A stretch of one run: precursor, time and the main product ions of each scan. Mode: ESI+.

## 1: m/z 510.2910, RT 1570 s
| m/z | rel. int. |
|---|---|
| 167.9793 | 47 |
| 449.2391 | 100 |
| 467.2506 | 4 |
| 510.2917 | 61 |

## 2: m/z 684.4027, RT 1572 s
| m/z | rel. int. |
|---|---|
| 543.4035 | 12 |
| 582.2815 | 7 |
| 583.2852 | 17 |
| 638.3439 | 13 |
| 639.3470 | 100 |

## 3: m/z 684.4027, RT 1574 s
| m/z | rel. int. |
|---|---|
| 429.0275 | 21 |
| 543.4016 | 19 |
| 638.3693 | 15 |
| 639.3876 | 100 |

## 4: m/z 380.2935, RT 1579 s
| m/z | rel. int. |
|---|---|
| 212.0282 | 6 |
| 268.1472 | 100 |
| 324.2619 | 79 |
| 362.4181 | 7 |

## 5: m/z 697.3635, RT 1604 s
| m/z | rel. int. |
|---|---|
| 120.8865 | 4 |
| 120.9656 | 18 |
| 133.0858 | 5 |
| 349.0742 | 5 |
| 362.2084 | 5 |
| 392.8865 | 4 |
| 512.4805 | 5 |
| 577.5170 | 52 |
| 599.5000 | 52 |
| 637.3033 | 100 |
| 638.3051 | 15 |
| 652.3576 | 10 |

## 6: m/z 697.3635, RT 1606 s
| m/z | rel. int. |
|---|---|
| 556.4849 | 6 |
| 577.5948 | 20 |
| 599.5786 | 100 |
| 637.3464 | 44 |
| 638.3427 | 12 |
| 652.5388 | 7 |
| 679.5897 | 12 |
| 680.4550 | 5 |

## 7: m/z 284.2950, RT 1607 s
| m/z | rel. int. |
|---|---|
| 185.1288 | 4 |
| 199.1746 | 5 |
| 247.2296 | 6 |
| 248.2743 | 46 |
| 249.1802 | 55 |
| 266.2130 | 99 |
| 267.2244 | 100 |

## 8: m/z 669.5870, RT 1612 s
| m/z | rel. int. |
|---|---|
| 179.1749 | 81 |
| 227.0987 | 55 |
| 298.2530 | 100 |
| 340.2988 | 51 |
| 365.1736 | 69 |
| 375.3325 | 61 |
| 386.1560 | 57 |
| 393.3882 | 72 |
| 412.9777 | 46 |
| 476.0253 | 43 |
| 478.2038 | 63 |
| 499.2870 | 55 |
| 528.4846 | 80 |
| 565.0759 | 63 |
| 571.5367 | 92 |
| 581.3298 | 52 |
| 583.9793 | 55 |
| 585.2770 | 60 |
| 611.4883 | 74 |
| 613.4844 | 65 |
| 631.4886 | 67 |
| 651.5439 | 82 |

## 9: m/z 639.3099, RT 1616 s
| m/z | rel. int. |
|---|---|
| 281.2920 | 7 |
| 311.2790 | 7 |
| 341.3647 | 6 |
| 393.1278 | 9 |
| 394.1233 | 21 |
| 395.0609 | 13 |
| 435.3764 | 6 |
| 451.4406 | 8 |
| 470.1756 | 7 |
| 471.2136 | 8 |
| 523.7747 | 5 |
| 525.3694 | 9 |
| 527.2077 | 11 |
| 554.1313 | 6 |
| 582.4697 | 13 |
| 583.3942 | 100 |
| 595.6414 | 6 |
| 596.5549 | 18 |
| 621.5269 | 5 |
| 622.4785 | 7 |

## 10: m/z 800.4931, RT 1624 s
| m/z | rel. int. |
|---|---|
| 183.9557 | 9 |
| 310.3501 | 10 |
| 450.2792 | 11 |
| 495.5682 | 19 |
| 529.5306 | 12 |
| 562.4706 | 15 |
| 584.4274 | 10 |
| 617.6278 | 10 |
| 659.3632 | 12 |
| 673.4438 | 20 |
| 695.2001 | 13 |
| 699.3285 | 23 |
| 714.8762 | 25 |
| 715.6482 | 16 |
| 740.3961 | 12 |
| 741.4397 | 13 |
| 742.7371 | 41 |
| 757.5430 | 27 |
| 768.6805 | 13 |
| 773.4253 | 13 |
| 782.5836 | 100 |
| 783.5499 | 10 |

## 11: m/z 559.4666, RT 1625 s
| m/z | rel. int. |
|---|---|
| 277.1628 | 8 |
| 280.2436 | 15 |
| 327.2499 | 11 |
| 364.8202 | 8 |
| 421.4102 | 9 |
| 427.4688 | 6 |
| 461.4072 | 7 |
| 462.5666 | 7 |
| 474.1174 | 30 |
| 475.0537 | 17 |
| 496.3374 | 100 |
| 500.3063 | 19 |
| 501.2713 | 12 |
| 502.1197 | 6 |
| 503.1871 | 8 |
| 514.5754 | 20 |
| 515.3430 | 13 |
| 517.3872 | 9 |
| 524.6925 | 7 |
| 527.4233 | 8 |
| 541.4076 | 61 |
| 542.5377 | 49 |

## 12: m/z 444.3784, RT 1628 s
| m/z | rel. int. |
|---|---|
| 194.1728 | 12 |
| 255.2113 | 30 |
| 290.2199 | 12 |
| 311.3321 | 47 |
| 321.2783 | 15 |
| 327.3619 | 43 |
| 341.1387 | 22 |
| 356.3549 | 13 |
| 359.1118 | 15 |
| 360.3631 | 15 |
| 372.2707 | 15 |
| 378.7018 | 48 |
| 384.2681 | 15 |
| 386.2133 | 34 |
| 387.2724 | 13 |
| 399.3614 | 100 |
| 401.1492 | 32 |
| 412.4453 | 28 |
| 426.3375 | 66 |
| 427.3836 | 96 |
| 428.4381 | 22 |
| 429.2575 | 11 |

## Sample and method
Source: Mus musculus
MS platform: LTQ Orbitrap Velos
Treatment: wild-type West Nile virus
Material: brain cortex
Strain: C57BL/6J
Extract: MPLEx chloroform/methanol, lipid phase
Method: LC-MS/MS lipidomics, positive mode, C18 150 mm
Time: 2 days
Data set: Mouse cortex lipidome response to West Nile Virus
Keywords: omics, lipidomics, WNV
Accession: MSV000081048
